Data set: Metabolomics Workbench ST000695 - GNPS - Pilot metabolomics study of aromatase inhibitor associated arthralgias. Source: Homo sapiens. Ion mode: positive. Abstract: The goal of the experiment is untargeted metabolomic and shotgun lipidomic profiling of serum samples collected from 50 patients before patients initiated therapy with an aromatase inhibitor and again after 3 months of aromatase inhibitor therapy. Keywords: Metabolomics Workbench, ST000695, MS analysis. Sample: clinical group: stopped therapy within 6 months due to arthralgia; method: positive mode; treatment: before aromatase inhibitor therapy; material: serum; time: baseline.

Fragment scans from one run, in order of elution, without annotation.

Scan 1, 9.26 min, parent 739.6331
[704.5683,29]  [681.6006,16]  [680.6232,100]  [578.5015,9]  [577.5063,9]  [550.4830,35]  [549.4807,11]  [494.4104,10]  [493.4232,21]  [468.4060,9]  [467.3945,21]  [465.3839,10]  [441.3794,12]  [59.0620,23]

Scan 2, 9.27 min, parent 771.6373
[753.5773,24]  [753.5457,24]  [736.6461,16]  [736.5150,31]  [711.5533,67]  [640.6497,18]  [640.6237,100]  [613.9279,11]  [431.2867,85]  [370.2254,28]  [352.2182,79]  [195.0312,14]  [184.0711,78]  [114.0921,36]

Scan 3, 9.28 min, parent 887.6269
[870.7240,100]  [852.7029,7]  [614.4845,44]  [613.4828,24]  [602.5227,8]  [599.5049,6]  [592.4965,7]  [590.4885,30]  [589.4796,17]  [588.4749,14]  [576.5032,25]  [575.5019,12]  [566.4810,10]  [195.0354,44]

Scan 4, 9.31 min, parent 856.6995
[856.7111,100]  [839.6756,5]  [796.5588,5]  [791.5468,3]  [761.4969,3]  [625.5196,36]  [599.5067,5]  [597.4886,13]  [571.4708,2]  [547.4722,5]  [545.4584,6]  [535.4377,5]  [339.2900,3]  [184.0738,5]

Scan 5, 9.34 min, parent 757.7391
[757.7409,100]  [740.5023,3]  [697.5881,27]  [637.5305,2]  [633.5296,2]  [550.4749,2]  [356.2614,2]  [355.2544,5]  [338.2453,9]  [337.2421,10]  [195.0372,2]  [184.0733,3]  [100.1139,29]  [83.0880,4]

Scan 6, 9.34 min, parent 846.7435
[829.7457,16]  [829.6945,35]  [829.6587,21]  [811.6774,33]  [788.6300,57]  [788.6064,54]  [786.6326,28]  [590.4974,38]  [590.4818,100]  [589.4912,70]  [551.5018,17]  [547.4641,27]  [277.2154,21]  [184.0755,32]

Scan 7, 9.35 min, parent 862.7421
[862.7437,100]  [845.7190,53]  [617.5131,5]  [591.4960,13]  [589.4823,57]  [577.5169,7]  [575.5031,15]  [565.4822,11]  [563.4666,22]  [551.5026,3]  [549.4877,15]  [543.4414,3]  [541.4251,3]  [277.2155,2]

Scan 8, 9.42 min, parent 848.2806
[831.5846,49]  [577.4920,20]  [575.4869,47]  [563.5144,27]  [371.1212,30]  [370.1226,58]  [369.1256,51]  [296.1162,19]  [295.1059,43]  [281.0538,42]  [223.0830,21]  [221.0836,100]  [217.0208,19]  [59.0640,17]

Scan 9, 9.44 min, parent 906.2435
[889.7614,17]  [871.7288,100]  [870.7625,18]  [870.7226,16]  [651.1613,16]  [606.4828,18]  [605.4738,21]  [579.5280,34]  [577.5339,17]  [429.0883,76]  [355.0667,35]  [341.0195,15]  [221.0853,17]  [59.0642,16]

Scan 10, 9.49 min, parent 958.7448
[941.7228,42]  [923.7642,18]  [923.6959,5]  [661.4883,5]  [659.4689,5]  [649.5158,55]  [647.5001,100]  [637.4755,6]  [631.5724,5]  [631.4920,4]  [623.5021,23]  [613.4796,18]  [569.4603,5]  [337.2760,6]

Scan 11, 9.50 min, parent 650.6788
[650.6794,100]  [633.6382,3]  [633.6045,2]  [632.8995,2]  [632.6628,41]  [382.4053,5]  [370.3449,2]  [369.3516,2]  [368.3893,7]  [300.3233,5]  [296.3277,2]  [282.3141,19]  [268.3004,6]  [264.2665,6]

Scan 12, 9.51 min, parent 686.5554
[686.5508,100]  [669.5747,1]  [651.6105,4]  [651.5709,3]  [551.3464,2]  [523.4766,5]  [431.0895,4]  [387.3506,1]  [371.3549,10]  [370.3552,17]  [369.3520,16]  [318.2118,2]  [317.2059,7]  [317.1967,1]

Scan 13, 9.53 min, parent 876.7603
[859.7590,39]  [859.7247,52]  [859.6736,25]  [841.7538,15]  [603.5146,93]  [591.5248,27]  [591.5037,26]  [589.4960,26]  [577.4957,100]  [575.4987,17]  [557.4487,19]  [551.5081,24]  [519.4024,15]  [237.0809,25]

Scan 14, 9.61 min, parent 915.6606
[898.7548,100]  [642.5222,16]  [618.5192,30]  [617.5057,17]  [616.4987,72]  [615.4987,33]  [604.5349,20]  [602.5237,35]  [596.4774,19]  [594.4597,13]  [578.5211,19]  [570.4562,21]  [569.4527,17]  [195.0350,91]

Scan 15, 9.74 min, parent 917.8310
[900.7662,98]  [882.7569,14]  [622.4888,12]  [618.5162,100]  [617.5121,48]  [604.5367,35]  [603.5319,17]  [602.5189,15]  [598.4899,46]  [597.4844,26]  [596.4744,40]  [595.4693,23]  [572.4735,13]  [311.2581,10]

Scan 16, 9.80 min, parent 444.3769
[444.3810,100]  [427.4006,7]  [427.3802,14]  [427.3066,22]  [427.2921,7]  [315.1761,42]  [277.2157,9]  [217.0155,8]  [195.0367,5]  [185.1199,5]  [147.1176,4]  [147.1005,9]  [59.0638,28]

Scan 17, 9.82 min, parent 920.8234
[903.7744,8]  [903.7294,9]  [885.7858,100]  [867.7777,7]  [857.7584,6]  [621.5293,11]  [620.5324,10]  [605.5456,61]  [603.5311,31]  [601.5161,96]  [600.5018,6]  [599.4929,10]  [598.4926,9]  [577.5185,8]

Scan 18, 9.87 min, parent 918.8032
[901.7446,70]  [625.5171,7]  [623.5006,45]  [621.4850,41]  [619.5256,36]  [617.5121,38]  [605.5469,17]  [603.5291,7]  [599.5007,52]  [597.4858,100]  [573.4828,12]  [337.2737,15]  [335.2589,5]  [287.2359,5]

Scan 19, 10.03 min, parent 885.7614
[885.7581,100]  [882.8988,1]  [882.8171,1]  [868.7170,1]  [59.0635,12]

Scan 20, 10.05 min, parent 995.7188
[978.7539,16]  [978.6488,4]  [875.7066,4]  [801.6932,5]  [696.5031,13]  [695.4905,4]  [674.5230,11]  [673.5151,6]  [650.5213,100]  [649.5183,62]  [648.5004,18]  [647.5014,9]  [195.0361,83]  [116.9674,4]

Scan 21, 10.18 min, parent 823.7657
[579.5237,17]  [578.5112,67]  [577.5085,67]  [576.5044,29]  [552.4962,32]  [551.4911,40]  [550.4821,100]  [549.4777,100]  [548.4739,48]  [526.4793,44]  [525.4778,68]  [524.4702,70]  [523.4620,55]  [522.4573,24]

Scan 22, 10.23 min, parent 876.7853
[876.7772,100]  [859.7493,8]  [604.5253,2]  [603.5192,7]  [602.5089,8]  [601.5098,7]  [600.4998,2]  [599.4957,4]  [579.5114,10]  [578.5099,12]  [577.5076,13]  [576.4968,6]  [575.4930,7]  [573.4795,3]

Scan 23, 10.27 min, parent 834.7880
[832.0668,2]  [817.7237,6]  [603.5307,5]  [591.5306,4]  [589.5171,22]  [577.5171,9]  [575.5014,85]  [563.5016,53]  [561.4856,100]  [549.4862,41]  [547.4709,15]  [537.4858,81]  [535.4706,60]  [263.2364,2]

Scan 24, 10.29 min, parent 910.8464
[893.7521,38]  [892.8419,66]  [637.5112,9]  [625.5142,23]  [623.4988,15]  [613.5154,17]  [612.6041,11]  [611.4984,23]  [601.5168,9]  [591.5323,9]  [589.5155,100]  [577.5153,7]  [563.5004,9]  [287.2362,6]

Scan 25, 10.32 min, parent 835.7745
[590.5192,17]  [578.5204,42]  [577.5168,17]  [576.5045,73]  [575.5006,31]  [564.5040,41]  [563.5004,20]  [562.4894,100]  [561.4845,47]  [550.4895,29]  [538.4890,72]  [537.4857,43]  [536.4728,43]  [535.4694,26]

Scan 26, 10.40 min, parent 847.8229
[830.7368,31]  [602.5245,15]  [580.5371,13]  [577.5196,39]  [576.5027,49]  [575.5045,100]  [574.4889,85]  [573.4885,44]  [552.5078,50]  [551.5031,49]  [550.4882,49]  [549.4866,64]  [548.4742,28]  [547.4735,18]

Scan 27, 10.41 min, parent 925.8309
[908.7764,57]  [652.5369,24]  [651.5323,10]  [628.5364,11]  [626.5216,65]  [625.5183,31]  [604.5378,100]  [603.5344,57]  [602.5217,16]  [601.5176,7]  [578.5225,18]  [577.5165,10]  [576.5049,7]  [339.2901,12]

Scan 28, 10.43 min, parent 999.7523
[999.7535,86]  [982.7903,2]  [982.7016,9]  [939.7446,8]  [879.7454,2]  [849.7639,4]  [654.5479,3]  [652.5526,2]  [651.5575,3]  [601.5046,3]  [195.0362,100]  [143.1191,3]  [116.9679,3]  [100.1135,4]

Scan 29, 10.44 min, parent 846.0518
[828.8375,14]  [828.8046,46]  [787.6069,18]  [600.5909,16]  [575.5175,8]  [575.4948,14]  [574.6034,16]  [574.5809,17]  [572.5831,19]  [551.4993,24]  [549.4855,15]  [548.5736,17]  [546.5515,100]  [252.2784,8]

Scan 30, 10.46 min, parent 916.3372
[916.3328,96]  [913.3890,3]  [614.8927,7]  [613.8892,54]  [612.8824,95]  [611.8756,100]  [610.8720,17]  [609.8928,2]  [59.0634,1]

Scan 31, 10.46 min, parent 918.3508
[918.3450,65]  [915.3945,3]  [615.8952,4]  [615.5138,1]  [614.8955,34]  [613.8878,100]  [612.8829,34]  [611.8991,5]

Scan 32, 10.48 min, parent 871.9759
[855.7488,20]  [854.8163,30]  [854.7312,21]  [813.6583,17]  [600.6070,22]  [600.4982,21]  [599.5063,60]  [577.5227,29]  [575.4988,45]  [574.5896,39]  [574.4943,23]  [572.5746,100]  [571.4646,17]  [551.5028,65]

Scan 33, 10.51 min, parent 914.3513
[911.3817,2]  [896.8693,3]  [895.8631,5]  [614.8954,2]  [613.8885,17]  [612.8839,42]  [611.8785,74]  [610.8723,100]  [609.8663,88]  [608.8598,9]  [603.5314,1]  [601.5147,1]  [592.5376,3]  [591.5311,1]

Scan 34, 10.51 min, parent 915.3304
[915.3304,100]  [912.3822,1]  [896.8629,1]  [614.8943,1]  [613.8884,12]  [612.8836,31]  [611.8785,52]  [610.8713,49]  [609.8653,5]  [608.8851,1]  [59.0632,1]

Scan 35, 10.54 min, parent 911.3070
[911.3061,100]  [905.7503,4]  [613.8806,1]  [612.8830,5]  [611.8779,9]  [610.8710,12]  [609.8585,12]  [608.8604,18]  [607.8521,21]  [606.8458,18]  [605.8410,1]  [590.5198,1]  [589.5134,1]  [563.5006,1]

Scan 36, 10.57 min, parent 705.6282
[705.6250,100]  [687.4885,12]  [669.4787,3]  [645.2250,3]  [410.3940,5]  [384.3721,2]  [369.3534,15]  [369.3375,6]  [326.2427,2]  [326.2271,4]  [243.2104,2]  [195.0342,8]  [184.0718,9]  [59.0637,30]

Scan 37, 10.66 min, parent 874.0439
[856.8418,100]  [616.6245,17]  [602.5134,18]  [601.5161,49]  [600.6056,26]  [600.5190,12]  [577.5158,84]  [576.6005,12]  [576.4990,42]  [575.5236,34]  [575.4955,78]  [574.5959,61]  [574.5710,14]  [574.4844,21]

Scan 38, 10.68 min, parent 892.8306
[874.8845,6]  [857.7331,7]  [827.6658,13]  [636.6427,5]  [619.5616,11]  [618.5582,7]  [605.5406,56]  [604.5346,50]  [603.5298,17]  [593.5406,100]  [592.5384,99]  [591.5370,30]  [576.5117,5]  [59.0632,16]

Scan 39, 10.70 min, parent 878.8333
[861.7761,5]  [607.5609,6]  [606.5504,2]  [605.5396,70]  [604.5360,54]  [603.5314,13]  [581.5380,11]  [580.5349,10]  [579.5238,100]  [578.5201,88]  [577.5134,40]  [576.5037,13]  [575.5012,4]  [549.4855,6]

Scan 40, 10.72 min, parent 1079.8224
[1079.8070,100]  [1076.4662,1]  [1019.9454,1]  [671.5576,1]  [369.3478,2]  [195.0361,69]  [184.0740,2]  [152.9875,1]  [134.9789,1]  [116.9674,4]

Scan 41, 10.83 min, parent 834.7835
[834.7838,90]  [817.7604,14]  [774.5596,5]  [589.5521,15]  [577.5196,10]  [575.5026,20]  [563.5348,34]  [561.5217,100]  [549.4930,4]  [547.4784,3]  [537.5205,73]  [535.5060,30]  [369.3520,5]  [184.0723,5]

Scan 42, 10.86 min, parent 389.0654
[389.0637,5]  [371.0544,19]  [329.0071,2]  [195.0366,100]  [152.9895,2]  [134.9787,4]  [116.9688,28]

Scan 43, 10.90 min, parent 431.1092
[431.1124,7]  [371.0598,1]  [237.0831,100]  [195.0364,82]  [152.9891,1]  [134.9772,4]  [116.9683,18]

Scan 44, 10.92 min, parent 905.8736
[888.8052,4]  [632.5671,9]  [631.5662,3]  [608.5663,10]  [607.5610,5]  [606.5519,100]  [605.5485,50]  [604.5375,68]  [603.5338,35]  [580.5354,1]  [578.5202,5]  [577.5172,3]  [576.5023,3]  [265.2525,1]

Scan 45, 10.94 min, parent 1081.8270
[1081.8264,100]  [1064.0135,7]  [1021.7026,6]  [887.7341,13]  [867.7980,5]  [866.8151,1]  [579.5551,1]  [371.3616,3]  [370.3628,3]  [369.3494,9]  [195.0360,82]  [184.0727,2]  [116.9691,2]

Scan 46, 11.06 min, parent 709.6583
[709.6550,100]  [700.9374,3]  [692.4681,2]  [692.3066,6]  [691.4250,7]  [674.4323,6]  [656.4102,1]  [649.5895,2]  [410.4139,2]  [393.0323,2]  [253.0883,1]  [237.0807,1]  [195.0358,8]  [59.0627,25]

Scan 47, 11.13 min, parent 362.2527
[362.2510,67]  [344.2442,32]  [327.2521,9]  [326.2316,100]  [308.2221,26]  [280.2274,13]  [269.2102,7]  [251.2014,46]  [233.1914,19]  [215.1775,7]  [109.1020,6]  [95.0858,9]  [76.0410,7]  [67.0581,8]

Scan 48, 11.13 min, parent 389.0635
[389.0643,7]  [371.0546,19]  [329.0079,1]  [195.0361,100]  [152.9884,1]  [134.9785,4]  [116.9681,29]

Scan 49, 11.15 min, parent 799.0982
[799.0895,10]  [738.9437,3]  [605.0717,32]  [587.0619,6]  [525.4816,3]  [524.4670,4]  [411.0466,100]  [393.0412,7]  [393.0222,1]  [370.3488,2]  [219.8298,1]  [217.0173,70]  [184.0764,2]

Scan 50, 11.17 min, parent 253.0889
[253.0885,12]  [195.0358,100]  [152.9881,2]  [134.9777,5]  [116.9683,68]  [114.9530,2]  [88.9376,3]  [59.0632,42]

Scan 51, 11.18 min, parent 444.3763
[444.3800,100]  [427.3772,27]  [427.3326,6]  [427.3077,58]  [426.3208,6]  [409.3684,7]  [384.2157,16]  [347.3260,7]  [315.1829,16]  [315.1743,6]  [250.1765,13]  [233.1866,8]  [195.0377,8]  [59.0625,58]

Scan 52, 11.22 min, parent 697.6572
[697.6641,59]  [680.4379,3]  [679.6706,5]  [600.4575,3]  [582.5449,10]  [398.3846,100]  [397.3792,69]  [257.2241,3]  [247.2411,4]  [175.1493,4]  [161.1330,6]  [147.1153,2]  [119.0874,3]  [59.0631,7]

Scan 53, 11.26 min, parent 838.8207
[821.7871,11]  [821.0126,3]  [780.5666,1]  [779.6171,1]  [773.5204,1]  [761.5066,2]  [626.9923,5]  [621.6158,1]  [593.5877,5]  [579.5270,6]  [565.5494,100]  [551.5002,15]  [537.5242,21]  [184.0715,1]

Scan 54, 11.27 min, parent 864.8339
[864.8322,76]  [847.8078,17]  [806.5630,2]  [647.6350,1]  [619.6019,3]  [605.5477,3]  [593.5858,5]  [591.5695,100]  [579.5334,4]  [577.5175,19]  [565.5527,90]  [563.5390,19]

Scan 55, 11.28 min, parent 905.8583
[905.8488,100]  [902.9332,1]  [888.9330,1]  [888.8891,1]  [888.8609,1]  [888.8039,1]  [632.5772,1]  [606.5479,13]  [605.5441,6]  [604.5419,8]  [603.5339,3]  [370.3521,1]  [369.3523,1]  [59.0631,4]

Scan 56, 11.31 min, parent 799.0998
[799.0917,12]  [781.0834,1]  [605.0712,30]  [587.0715,4]  [587.0425,1]  [411.0460,100]  [409.7224,1]  [393.0370,4]  [217.0178,55]

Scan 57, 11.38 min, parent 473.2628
[473.2657,85]  [279.0926,21]  [237.9846,1]  [237.0839,100]  [201.0479,2]  [195.0356,90]  [152.9898,2]  [134.9785,3]  [116.9687,15]  [59.0631,13]

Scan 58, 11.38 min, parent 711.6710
[711.6651,100]  [709.2346,16]  [693.6537,52]  [693.5476,8]  [676.4612,38]  [676.4339,42]  [676.3999,26]  [658.4377,19]  [517.3839,13]  [327.2359,8]  [237.0794,24]  [217.0190,11]  [195.0354,14]  [59.0629,63]

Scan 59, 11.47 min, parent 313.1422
[313.1413,40]  [296.1947,21]  [295.2761,6]  [269.0302,10]  [251.0693,5]  [226.9848,5]  [208.9799,5]  [205.0845,28]  [187.0366,6]  [149.0230,98]  [119.0851,7]  [105.0262,6]  [91.0554,100]  [59.0637,9]

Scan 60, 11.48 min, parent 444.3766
[444.3766,100]  [427.3818,6]  [427.3169,25]  [409.3566,17]  [384.2132,16]  [362.1828,8]  [347.3122,11]  [315.1809,41]  [250.1787,12]  [233.1852,9]  [217.0183,11]  [185.1162,7]  [129.0564,11]  [59.0631,57]

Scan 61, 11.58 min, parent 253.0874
[253.0895,11]  [195.0363,100]  [152.9890,2]  [134.9787,6]  [116.9684,65]  [114.9526,2]  [88.9379,2]  [59.0633,42]

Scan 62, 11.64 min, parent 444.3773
[444.3780,100]  [427.3749,16]  [427.3021,33]  [409.3611,4]  [384.2274,15]  [384.1936,6]  [347.3198,15]  [315.1837,9]  [250.1849,9]  [250.1657,5]  [250.1456,5]  [217.0188,7]  [185.1200,4]  [59.0629,46]

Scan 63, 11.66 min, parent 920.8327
[920.8427,100]  [917.9150,4]  [903.8049,2]  [649.5836,2]  [647.6108,5]  [647.5703,17]  [623.5764,64]  [621.6173,3]  [621.5560,3]  [535.4804,7]  [513.4813,3]  [369.3503,30]  [263.2415,2]  [255.2318,2]

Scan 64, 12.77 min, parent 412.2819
[395.2632,34]  [371.1635,7]  [367.2718,4]  [352.0404,9]  [310.9752,13]  [293.0052,15]  [250.9932,5]  [232.9820,13]  [218.0209,90]  [217.0180,100]  [196.0384,5]  [195.0348,14]  [87.0458,6]  [59.0534,4]

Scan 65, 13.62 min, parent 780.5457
[780.5494,100]  [763.6254,1]  [745.6219,5]  [721.4739,15]  [597.4856,11]  [575.5009,3]  [535.4698,2]  [521.4514,1]  [509.4557,2]  [507.4414,1]  [184.0746,2]  [146.9829,1]

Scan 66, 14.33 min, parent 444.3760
[444.3795,100]  [427.3797,15]  [427.3059,36]  [409.3741,4]  [409.3199,3]  [384.2130,15]  [362.1831,6]  [347.3145,4]  [315.1788,18]  [250.1768,25]  [217.0158,4]  [195.0311,5]  [185.1179,6]  [59.0628,46]

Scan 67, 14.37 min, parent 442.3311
[442.3354,100]  [425.3116,95]  [406.2136,3]  [384.2354,15]  [382.1917,10]  [382.0199,5]  [360.3156,3]  [357.1441,4]  [291.2179,4]  [233.1723,7]  [175.1334,12]  [117.0921,11]  [59.0622,4]  [59.0520,8]

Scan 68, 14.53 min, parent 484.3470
[484.3468,100]  [467.3197,51]  [424.1564,9]  [424.0235,4]  [422.1749,18]  [399.1955,4]  [365.1961,4]  [341.9531,4]  [301.2054,4]  [275.1932,4]  [217.1422,11]  [117.0932,4]  [101.0602,22]  [87.0466,8]

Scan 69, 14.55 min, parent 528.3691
[528.3736,100]  [511.4702,43]  [511.3674,14]  [511.3415,23]  [466.1296,5]  [438.1794,8]  [407.2111,5]  [334.1571,5]  [311.2572,10]  [217.0211,7]  [203.1277,10]  [195.0334,11]  [117.0923,6]  [87.0456,6]

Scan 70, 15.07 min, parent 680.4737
[680.4790,12]  [663.4503,100]  [607.3896,30]  [551.3254,21]  [495.2649,23]  [439.2040,5]

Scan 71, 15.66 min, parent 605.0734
[605.0752,10]  [411.0464,79]  [217.0177,100]

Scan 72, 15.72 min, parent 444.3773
[444.3776,100]  [427.4032,3]  [427.3815,16]  [427.3054,39]  [409.3832,4]  [384.2157,24]  [347.3152,3]  [340.0057,3]  [315.1791,20]  [250.1769,22]  [233.1863,3]  [217.0191,7]  [185.1163,8]  [59.0631,49]

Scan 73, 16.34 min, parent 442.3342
[442.3373,100]  [425.3098,75]  [425.2653,3]  [384.3143,2]  [384.2415,5]  [382.1906,6]  [360.3141,4]  [357.1497,5]  [291.2159,4]  [233.1747,6]  [175.1323,10]  [117.0910,11]  [59.0626,7]  [59.0515,9]
